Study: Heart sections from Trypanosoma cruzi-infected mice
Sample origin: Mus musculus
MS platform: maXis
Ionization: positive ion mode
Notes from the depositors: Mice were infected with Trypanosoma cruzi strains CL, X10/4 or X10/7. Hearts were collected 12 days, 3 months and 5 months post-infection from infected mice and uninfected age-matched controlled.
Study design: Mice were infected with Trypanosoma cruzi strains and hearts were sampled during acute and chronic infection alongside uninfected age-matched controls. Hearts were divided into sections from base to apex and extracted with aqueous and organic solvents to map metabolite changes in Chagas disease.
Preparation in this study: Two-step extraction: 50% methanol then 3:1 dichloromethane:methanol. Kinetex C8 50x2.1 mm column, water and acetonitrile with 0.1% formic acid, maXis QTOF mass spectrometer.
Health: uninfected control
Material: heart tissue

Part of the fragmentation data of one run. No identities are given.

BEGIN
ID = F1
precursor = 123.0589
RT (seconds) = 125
mz	Intensity
79.0470	15
80.0542	999
96.0485	169
97.0142	33
97.0510	29
108.0603	26
123.0592	677
END

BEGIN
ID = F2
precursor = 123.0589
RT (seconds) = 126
mz	Intensity
80.0528	833
96.0483	203
123.0595	999
END

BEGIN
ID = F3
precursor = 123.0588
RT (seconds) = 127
mz	Intensity
78.0383	77
80.0535	687
92.0132	88
96.0471	192
123.0582	999
END

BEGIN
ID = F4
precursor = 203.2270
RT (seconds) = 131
mz	Intensity
84.0846	999
85.0308	349
85.0836	161
112.1159	368
117.0415	149
118.0688	153
126.0678	149
146.0629	259
176.0651	153
188.0837	157
END

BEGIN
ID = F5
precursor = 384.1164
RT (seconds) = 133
mz	Intensity
84.0840	670
129.1061	258
135.0724	269
136.0668	501
162.0804	999
184.0754	311
188.0603	501
234.0671	256
252.0762	900
384.1183	249
END

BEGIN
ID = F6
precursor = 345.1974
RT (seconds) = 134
mz	Intensity
84.0480	392
84.0846	999
86.1033	180
88.0429	63
110.0769	101
112.0807	71
129.1063	413
130.1048	59
136.0797	207
269.1309	66
END

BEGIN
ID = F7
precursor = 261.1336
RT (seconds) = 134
mz	Intensity
83.0654	113
83.8756	91
84.0852	544
86.0630	105
86.0999	213
109.1057	91
120.0835	120
131.0514	91
217.0610	101
261.1342	999
END

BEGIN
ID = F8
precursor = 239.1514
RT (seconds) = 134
mz	Intensity
84.0831	999
98.0848	70
100.0790	63
112.1059	59
130.1127	64
135.0844	109
139.0779	69
170.1427	76
172.9517	59
176.1255	60
END

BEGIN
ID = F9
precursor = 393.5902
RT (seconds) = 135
mz	Intensity
84.0837	203
86.1001	139
97.0315	80
98.9874	79
129.1056	92
136.0655	999
137.0654	68
172.0910	86
184.0792	81
243.0910	105
END

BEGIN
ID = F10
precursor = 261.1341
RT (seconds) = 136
mz	Intensity
84.0514	127
84.0853	234
94.0676	122
103.0563	186
107.0548	253
120.0842	266
131.0856	154
156.0873	134
215.0965	124
261.1335	999
END

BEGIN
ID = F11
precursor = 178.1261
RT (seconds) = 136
mz	Intensity
90.9547	117
91.0567	999
103.0592	148
105.0476	251
119.0544	233
127.0091	144
131.0483	134
147.1023	158
155.1263	151
178.1245	398
END

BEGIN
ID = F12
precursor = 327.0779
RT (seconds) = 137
mz	Intensity
84.0844	103
86.0995	78
106.0561	125
108.0715	245
120.0849	65
133.0698	57
134.0510	999
175.0782	241
247.1223	494
248.1290	61
END

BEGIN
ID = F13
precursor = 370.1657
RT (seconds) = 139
mz	Intensity
81.0736	213
84.0494	356
84.0848	999
86.1011	362
109.1055	646
110.0735	505
123.0484	241
129.1070	216
176.1081	265
229.1466	911
END

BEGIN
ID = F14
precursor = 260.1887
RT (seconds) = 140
mz	Intensity
79.0584	119
81.0373	108
83.0533	75
84.0487	67
85.0327	999
86.0362	88
91.0587	97
111.0841	66
123.0855	125
260.1870	202
END

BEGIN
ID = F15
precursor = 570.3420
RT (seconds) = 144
mz	Intensity
81.0749	35
86.1001	703
91.0579	39
98.9886	67
104.1105	468
125.0030	546
184.0769	999
185.0833	66
552.3267	55
570.3414	159
END

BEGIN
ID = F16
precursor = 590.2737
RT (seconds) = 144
mz	Intensity
79.0576	113
86.1000	339
91.0576	169
98.9880	172
104.1100	120
105.0742	113
125.0023	212
131.0901	112
184.0771	999
185.0773	129
END

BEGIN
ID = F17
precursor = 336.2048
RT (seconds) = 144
mz	Intensity
79.0574	999
81.0375	388
91.0572	360
93.0737	259
112.0817	286
123.0824	544
164.0762	266
189.0961	251
214.1233	262
334.1595	266
END

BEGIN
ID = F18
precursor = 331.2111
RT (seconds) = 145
mz	Intensity
79.0583	79
81.0746	81
84.0856	90
85.0319	336
91.0579	111
119.0891	73
137.0482	90
137.0655	70
329.1931	130
331.2107	999
END

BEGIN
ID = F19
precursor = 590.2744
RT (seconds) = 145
mz	Intensity
81.0734	225
86.1000	544
91.0585	208
93.0738	179
98.9867	170
104.1115	440
105.0750	166
125.0036	476
135.0836	179
184.0770	999
END

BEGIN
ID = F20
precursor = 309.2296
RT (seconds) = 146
mz	Intensity
79.0571	419
85.0321	999
92.0520	346
95.0526	565
105.0499	519
105.0758	492
108.0477	522
115.0591	315
156.0813	492
233.1160	319
END

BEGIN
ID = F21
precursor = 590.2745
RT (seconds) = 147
mz	Intensity
79.0570	188
86.1007	828
91.0587	280
93.0762	225
98.9884	304
104.1100	362
117.0727	252
125.0032	373
131.0885	181
184.0765	999
END

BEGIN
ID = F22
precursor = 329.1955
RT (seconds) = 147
mz	Intensity
81.0725	344
85.0314	999
95.0530	362
105.0713	564
109.0712	339
123.0828	412
126.0683	316
131.0918	362
135.0802	536
329.2001	555
END

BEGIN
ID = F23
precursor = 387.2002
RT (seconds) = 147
mz	Intensity
79.0575	478
81.0357	471
81.0731	741
95.0880	421
97.0683	999
107.0900	427
111.0471	502
123.0834	641
143.0874	603
387.2041	465
END

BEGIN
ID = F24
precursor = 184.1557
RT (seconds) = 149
mz	Intensity
79.0585	117
81.0770	306
84.0716	102
85.0683	347
107.0875	131
109.0700	111
120.0120	102
156.1422	999
157.1488	140
184.1577	163
END

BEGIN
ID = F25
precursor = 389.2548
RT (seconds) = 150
mz	Intensity
81.0730	258
91.0579	299
95.0887	237
105.0755	489
119.0916	217
121.0694	264
205.1356	950
206.1369	274
387.2420	444
389.2553	999
END

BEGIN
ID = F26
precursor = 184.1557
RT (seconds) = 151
mz	Intensity
81.0742	342
81.1036	211
85.0697	526
110.0991	225
115.0575	162
123.0842	211
137.1011	324
156.1415	999
157.1490	459
184.1563	261
END

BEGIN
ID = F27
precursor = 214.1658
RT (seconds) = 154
mz	Intensity
77.0098	384
79.0254	999
81.0746	240
95.0900	114
97.0494	110
109.1037	162
117.0761	211
153.1328	99
157.1006	101
191.1511	203
END

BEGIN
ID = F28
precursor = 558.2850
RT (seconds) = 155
mz	Intensity
79.0589	591
81.0735	500
91.0579	999
93.0727	410
95.0891	394
105.0747	538
109.0684	371
123.0849	376
129.0727	452
184.0784	505
END

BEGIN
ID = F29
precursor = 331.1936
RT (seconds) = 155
mz	Intensity
79.0585	342
81.0743	220
91.0584	381
105.0739	207
123.0849	198
129.0735	217
161.0984	201
188.0907	347
203.1098	999
331.1941	243
END

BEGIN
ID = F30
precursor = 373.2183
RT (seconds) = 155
mz	Intensity
79.0561	359
85.0313	293
91.0597	368
93.0743	416
117.0743	310
123.0837	517
141.0717	465
145.0714	284
270.2461	382
373.2183	999
END

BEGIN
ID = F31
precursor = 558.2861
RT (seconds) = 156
mz	Intensity
79.0583	225
81.0751	177
86.1004	391
93.0736	123
104.1096	148
105.0741	219
117.0733	161
119.0894	123
125.0037	263
184.0773	999
END

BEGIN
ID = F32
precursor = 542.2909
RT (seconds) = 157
mz	Intensity
79.0585	999
86.1004	715
91.0578	488
117.0740	565
125.0034	417
131.0888	415
143.0886	406
184.0766	883
383.2583	560
524.2858	794
END

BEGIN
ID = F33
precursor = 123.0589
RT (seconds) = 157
mz	Intensity
78.0364	58
79.0578	66
80.0551	585
81.0744	54
83.0655	93
92.0643	64
96.0466	114
106.0361	79
107.0513	64
123.0597	999
END

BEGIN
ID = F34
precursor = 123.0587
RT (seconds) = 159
mz	Intensity
78.0392	295
80.0549	847
96.0481	168
123.0593	999
END

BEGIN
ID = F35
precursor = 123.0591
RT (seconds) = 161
mz	Intensity
78.0378	47
79.0587	51
80.0536	512
96.0509	282
123.0587	999
END

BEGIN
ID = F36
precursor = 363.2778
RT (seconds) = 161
mz	Intensity
75.0304	83
93.0415	84
119.0882	98
121.0168	214
137.0116	303
153.0062	191
155.0226	379
157.0037	282
171.0182	999
172.0194	112
END

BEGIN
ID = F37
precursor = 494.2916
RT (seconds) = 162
mz	Intensity
79.0568	393
81.0739	606
93.0724	389
95.0921	507
97.0671	401
104.1125	381
121.1052	602
125.0035	967
184.0752	999
353.2692	759
END

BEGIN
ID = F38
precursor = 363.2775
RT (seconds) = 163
mz	Intensity
79.0573	130
91.0578	115
119.0002	111
121.0150	170
129.0735	113
137.0125	258
153.0064	291
155.0212	411
157.0030	145
171.0163	999
END

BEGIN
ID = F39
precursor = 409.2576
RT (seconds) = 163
mz	Intensity
79.0584	442
81.0738	162
85.0328	643
91.0571	152
115.0581	161
123.0817	187
129.0738	153
407.2021	153
407.2491	291
409.2585	999
END

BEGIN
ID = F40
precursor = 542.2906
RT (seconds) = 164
mz	Intensity
79.0582	351
81.0747	213
86.1012	592
91.0589	362
93.0750	228
104.1126	205
117.0714	213
125.0021	215
131.0878	240
184.0777	999
END

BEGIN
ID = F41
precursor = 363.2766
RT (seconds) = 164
mz	Intensity
75.0297	200
79.0244	170
93.0701	176
117.0753	159
129.0722	162
137.0121	240
153.0058	242
155.0247	512
157.0028	191
171.0175	999
END

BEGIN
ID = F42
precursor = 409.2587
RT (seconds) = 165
mz	Intensity
79.0559	188
85.0313	651
86.0988	250
91.0579	222
93.0739	412
107.0867	244
121.1049	205
221.1183	194
407.2462	362
409.2560	999
END

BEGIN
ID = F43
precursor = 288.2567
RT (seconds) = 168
mz	Intensity
88.0801	999
91.0561	134
95.0918	141
105.0486	111
106.0904	634
107.0940	126
227.2054	518
228.2074	162
270.2473	95
288.2607	210
END

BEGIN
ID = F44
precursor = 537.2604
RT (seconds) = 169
mz	Intensity
80.0539	229
86.1002	162
107.0898	218
109.1039	115
119.0894	511
123.0588	999
125.0051	113
135.0848	210
184.0777	655
185.0805	114
END

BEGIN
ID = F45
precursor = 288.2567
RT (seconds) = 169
mz	Intensity
81.0745	332
88.0792	999
93.0739	260
105.0707	219
106.0893	523
131.0876	250
147.0852	175
185.1383	175
228.2068	198
288.2593	493
END

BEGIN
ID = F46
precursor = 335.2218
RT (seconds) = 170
mz	Intensity
91.0580	696
95.0535	295
108.0906	250
109.1076	287
117.0749	491
131.0911	291
159.1225	274
184.0784	328
217.1292	279
335.2245	999
END

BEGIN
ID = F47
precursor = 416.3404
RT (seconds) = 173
mz	Intensity
85.0321	999
91.0584	186
105.0730	136
107.0875	193
119.0657	87
119.0896	836
120.0932	101
133.0680	471
135.0857	108
416.3403	491
END

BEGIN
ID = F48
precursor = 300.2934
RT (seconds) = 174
mz	Intensity
79.0575	385
95.0510	282
105.0483	233
117.0776	519
133.0696	403
252.2699	264
253.2783	229
264.2754	466
282.2825	999
283.2871	314
END

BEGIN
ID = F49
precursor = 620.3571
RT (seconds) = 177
mz	Intensity
86.1002	444
87.1045	37
93.0739	13
98.9881	62
104.1106	45
125.0027	296
184.0766	999
185.0824	60
186.0825	14
620.3568	76
END

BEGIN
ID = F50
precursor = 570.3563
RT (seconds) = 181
mz	Intensity
86.1000	421
87.1024	24
98.9876	59
104.1105	132
125.0034	378
143.0132	21
184.0769	999
185.0792	71
568.3596	27
570.3567	101
END

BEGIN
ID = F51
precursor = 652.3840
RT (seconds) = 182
mz	Intensity
86.1004	282
87.1058	12
98.9894	22
104.1118	22
125.0035	242
143.0128	14
184.0773	999
185.0798	83
650.4034	19
652.3891	34
END

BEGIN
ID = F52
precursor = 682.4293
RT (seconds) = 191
mz	Intensity
86.1006	293
87.1041	15
98.9888	27
104.1108	23
125.0033	245
184.0769	999
185.0806	67
646.4083	20
647.4157	13
682.4294	26
END

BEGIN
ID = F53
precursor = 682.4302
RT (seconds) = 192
mz	Intensity
86.1003	277
87.1044	15
98.9878	17
104.1109	37
125.0030	215
184.0768	999
185.0777	63
646.4111	17
680.4194	22
682.4307	34
END

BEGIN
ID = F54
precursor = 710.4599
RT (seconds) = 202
mz	Intensity
86.1004	253
87.1038	18
98.9871	20
104.1102	21
125.0035	191
184.0766	999
185.0789	55
660.4253	42
661.4215	13
710.4556	19
END

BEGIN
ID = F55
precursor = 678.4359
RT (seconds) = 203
mz	Intensity
86.1001	289
87.1037	15
98.9877	23
104.1097	25
105.0726	19
125.0032	265
184.0767	999
185.0808	66
341.3079	17
537.3749	14
END

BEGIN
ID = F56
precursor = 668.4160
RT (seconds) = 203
mz	Intensity
86.1004	340
87.1031	25
98.9879	22
125.0035	288
137.0629	29
184.0768	999
185.0796	107
477.3597	26
665.4227	25
666.4379	39
END

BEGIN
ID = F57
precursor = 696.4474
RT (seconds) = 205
mz	Intensity
81.0379	42
86.1004	305
87.1040	17
98.9886	21
104.1110	26
125.0037	228
184.0771	999
185.0802	62
463.3475	18
646.4097	33
END

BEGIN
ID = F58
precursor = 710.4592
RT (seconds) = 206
mz	Intensity
86.1000	259
87.0473	25
87.1030	24
104.1102	33
125.0030	242
184.0766	999
185.0807	67
341.3078	21
455.3409	19
660.4333	25
END

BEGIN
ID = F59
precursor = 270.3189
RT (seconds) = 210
mz	Intensity
84.0850	86
95.0907	84
107.0893	118
129.0749	99
136.0550	84
173.0078	57
219.0555	47
251.1668	57
254.2420	84
270.3186	999
END

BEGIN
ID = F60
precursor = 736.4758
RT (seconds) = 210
mz	Intensity
79.0572	16
81.0367	16
86.1002	217
87.1033	19
104.1109	29
125.0034	186
137.0627	14
184.0769	999
185.0797	52
686.4395	28
END

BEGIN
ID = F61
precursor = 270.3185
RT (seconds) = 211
mz	Intensity
95.0847	108
119.0836	84
144.0953	121
175.0786	90
226.2503	84
254.1412	87
270.3203	999
END

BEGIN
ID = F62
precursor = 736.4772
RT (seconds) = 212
mz	Intensity
81.0389	16
86.1002	220
87.1051	15
98.9870	24
104.1103	25
125.0030	184
184.0771	999
185.0793	78
686.4426	27
736.4759	17
END

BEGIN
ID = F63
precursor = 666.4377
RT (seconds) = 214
mz	Intensity
86.1005	265
95.0887	17
98.9887	37
125.0030	200
184.0767	999
185.0796	58
186.0839	23
341.3088	23
663.4689	50
664.4625	20
END

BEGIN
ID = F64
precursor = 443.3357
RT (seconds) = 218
mz	Intensity
81.0369	43
82.0590	52
85.0323	328
86.0999	127
93.0773	72
109.1053	43
124.9999	91
184.0762	146
411.2924	49
443.3372	999
END

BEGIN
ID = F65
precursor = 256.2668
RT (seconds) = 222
mz	Intensity
88.0785	110
97.1028	25
102.0956	109
111.0887	16
111.1239	17
116.9864	15
168.1853	15
172.1670	17
187.1101	16
256.2673	999
END

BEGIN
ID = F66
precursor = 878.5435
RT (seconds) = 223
mz	Intensity
81.0742	13
86.1005	159
87.1025	11
104.1115	12
125.0033	133
184.0768	999
185.0798	76
876.6063	11
878.5449	14
END

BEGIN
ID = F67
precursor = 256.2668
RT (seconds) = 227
mz	Intensity
88.0798	149
91.0614	94
93.0735	99
102.0885	78
105.0727	102
149.1363	167
169.1047	102
187.9828	81
237.2231	68
256.2665	999
END

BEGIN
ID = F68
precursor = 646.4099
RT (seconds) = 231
mz	Intensity
79.0588	32
81.0371	70
85.0332	62
85.1051	32
86.1005	363
125.0040	201
184.0486	31
184.0769	999
185.0780	61
505.3916	34
END

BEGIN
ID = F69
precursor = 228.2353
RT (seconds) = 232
mz	Intensity
81.0740	166
83.0885	84
84.0852	164
92.9546	58
117.0765	84
126.1296	59
144.1062	85
150.1271	68
210.2224	66
228.2355	999
END

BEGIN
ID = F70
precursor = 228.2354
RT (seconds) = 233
mz	Intensity
82.0766	105
84.0470	85
95.0859	102
123.1263	91
145.9646	94
157.0298	135
168.1821	132
173.0054	88
174.9968	85
228.2358	999
END

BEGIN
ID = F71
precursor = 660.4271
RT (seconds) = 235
mz	Intensity
86.1004	228
98.9886	36
104.1100	34
125.0042	164
126.0066	22
143.0147	24
184.0769	999
185.0797	32
503.3766	21
660.4269	27
END

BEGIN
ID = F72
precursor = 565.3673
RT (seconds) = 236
mz	Intensity
81.0739	261
85.0333	477
86.1016	336
98.9877	219
123.1216	164
125.0034	471
184.0771	895
220.2179	166
425.3277	541
565.3620	999
END

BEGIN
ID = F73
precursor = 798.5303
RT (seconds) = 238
mz	Intensity
79.0576	17
81.0724	22
86.1003	231
93.0743	14
95.0893	20
105.0729	15
125.0035	140
184.0770	999
185.0796	46
798.5233	13
END

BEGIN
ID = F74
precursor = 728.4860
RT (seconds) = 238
mz	Intensity
86.1000	221
98.9871	12
104.1106	15
125.0032	210
143.0141	15
184.0770	999
185.0802	57
728.4869	37
END

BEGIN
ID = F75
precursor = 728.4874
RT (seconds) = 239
mz	Intensity
86.1004	306
87.1030	31
98.9878	24
104.1099	22
125.0032	238
184.0766	999
185.0802	55
728.4889	42
END

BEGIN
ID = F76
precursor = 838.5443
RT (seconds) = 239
mz	Intensity
79.0581	20
81.0740	16
86.1002	215
91.0574	17
95.0894	17
98.9883	19
105.0728	16
125.0036	131
184.0769	999
185.0804	66
END

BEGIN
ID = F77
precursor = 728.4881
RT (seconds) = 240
mz	Intensity
86.1003	301
87.1039	12
98.9877	20
104.1102	27
125.0027	249
143.0146	12
184.0769	999
185.0806	46
728.4894	46
END

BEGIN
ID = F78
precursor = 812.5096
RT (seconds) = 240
mz	Intensity
79.0589	16
81.0745	14
86.1002	205
87.1031	14
91.0581	13
93.0736	11
104.1109	19
125.0035	160
184.0768	999
185.0782	52
END

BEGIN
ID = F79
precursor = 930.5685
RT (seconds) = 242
mz	Intensity
86.1004	159
87.1034	16
104.1114	18
125.0027	133
184.0767	999
185.0787	65
186.0815	10
END

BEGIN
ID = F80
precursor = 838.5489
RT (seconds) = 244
mz	Intensity
81.0735	18
86.1002	215
87.1026	14
91.0581	22
98.9885	20
104.1109	16
125.0032	143
184.0766	999
185.0801	62
341.3068	15
END

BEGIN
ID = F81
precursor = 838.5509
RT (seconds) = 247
mz	Intensity
81.0742	18
86.1003	185
93.0734	15
95.0896	17
98.9876	15
104.1098	21
125.0036	136
184.0767	999
185.0798	60
838.5502	15
END

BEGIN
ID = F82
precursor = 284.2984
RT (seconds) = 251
mz	Intensity
79.0577	18
81.0733	20
88.0796	188
89.0838	34
102.0937	56
116.1099	34
130.1266	38
185.1093	20
282.1846	19
284.2991	999
END

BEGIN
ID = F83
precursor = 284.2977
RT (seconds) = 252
mz	Intensity
79.0591	38
81.0733	37
83.0907	75
88.0781	171
97.1052	53
102.0935	107
135.1215	39
163.1552	59
177.9511	38
284.2985	999
END

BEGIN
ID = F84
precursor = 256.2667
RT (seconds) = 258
mz	Intensity
78.0142	45
81.0740	41
83.0897	207
84.0846	413
95.0901	40
112.1232	45
123.1191	37
196.2076	58
238.2576	107
256.2685	999
END

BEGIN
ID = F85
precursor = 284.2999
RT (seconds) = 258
mz	Intensity
79.0586	156
83.0897	209
85.1072	156
88.0782	377
102.0939	64
112.1168	120
195.1780	80
266.2523	128
282.2882	108
284.2989	999
END

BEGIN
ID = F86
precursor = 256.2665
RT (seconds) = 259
mz	Intensity
79.0596	25
81.0728	20
83.0893	108
84.0873	38
95.0540	25
98.1008	78
163.1205	21
234.1475	23
238.2545	51
256.2662	999
END

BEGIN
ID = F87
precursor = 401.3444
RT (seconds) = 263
mz	Intensity
81.0739	999
93.0734	349
95.0892	571
105.0730	360
107.0896	194
109.1046	166
157.1041	238
175.1171	276
383.3318	184
401.3445	477
END

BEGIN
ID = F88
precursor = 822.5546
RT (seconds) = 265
mz	Intensity
79.0580	15
86.1003	201
87.1034	14
95.0894	18
98.9884	14
104.1106	23
125.0034	164
184.0769	999
185.0798	58
186.0828	14
END

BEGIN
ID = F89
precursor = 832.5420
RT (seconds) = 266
mz	Intensity
79.0584	22
81.0734	18
86.1001	197
91.0581	17
93.0727	16
95.0892	17
104.1109	26
125.0035	140
184.0767	999
185.0812	45
END

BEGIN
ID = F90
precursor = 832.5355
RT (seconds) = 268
mz	Intensity
79.0576	11
81.0736	21
86.1003	183
95.0888	15
98.9885	22
117.0734	10
125.0032	143
184.0768	999
185.0801	47
341.3087	28
END

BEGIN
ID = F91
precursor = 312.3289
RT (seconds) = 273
mz	Intensity
88.0790	302
92.0518	244
102.0955	59
104.9717	68
108.0467	92
141.0607	68
156.0795	111
256.2704	58
310.3221	56
312.3314	999
END

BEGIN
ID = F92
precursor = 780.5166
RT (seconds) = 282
mz	Intensity
79.0580	33
81.0737	25
86.1000	203
91.0575	25
93.0731	26
104.1097	22
125.0039	179
131.0883	21
184.0764	999
185.0791	62
END

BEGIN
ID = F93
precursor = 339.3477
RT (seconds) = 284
mz	Intensity
79.0571	597
81.0743	481
83.0891	999
93.0733	504
95.0885	629
100.0787	409
107.0888	412
121.1051	505
321.3174	533
339.3487	632
END

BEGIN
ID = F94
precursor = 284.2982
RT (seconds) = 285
mz	Intensity
75.0667	92
78.0447	56
83.0886	68
84.0851	76
85.0899	68
130.1330	111
131.0560	76
266.2901	40
282.2786	133
284.2971	999
END

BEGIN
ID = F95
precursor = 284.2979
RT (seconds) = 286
mz	Intensity
79.0629	33
83.0888	27
84.0847	138
97.1054	30
98.1019	33
111.1161	29
200.2079	29
266.2893	86
282.2891	63
284.2963	999
END

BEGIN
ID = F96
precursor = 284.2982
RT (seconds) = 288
mz	Intensity
81.0716	20
84.0836	120
98.1003	25
104.0637	16
116.8938	30
168.1763	16
240.0948	21
266.2882	32
268.2989	20
284.2985	999
END

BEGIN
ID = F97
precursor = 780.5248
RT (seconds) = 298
mz	Intensity
81.0732	36
86.1000	223
91.0580	24
93.0750	28
95.0890	28
104.1106	23
117.0746	21
125.0031	158
184.0765	999
185.0798	64
END

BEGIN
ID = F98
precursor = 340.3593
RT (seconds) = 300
mz	Intensity
86.1003	52
88.0794	304
105.0360	17
125.0013	23
142.1320	23
184.0769	35
259.7856	22
264.2721	29
321.3110	21
340.3605	999
END

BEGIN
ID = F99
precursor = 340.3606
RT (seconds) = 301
mz	Intensity
79.0579	31
80.0723	20
81.0735	37
88.0796	379
93.0730	42
98.9875	59
125.0056	33
135.1172	27
338.3411	24
340.3604	999
END

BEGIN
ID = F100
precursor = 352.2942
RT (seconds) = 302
mz	Intensity
79.0580	193
82.0675	241
86.1009	735
96.0852	106
98.9877	229
125.0032	637
184.0782	999
185.0802	98
264.2722	348
265.2748	99
END
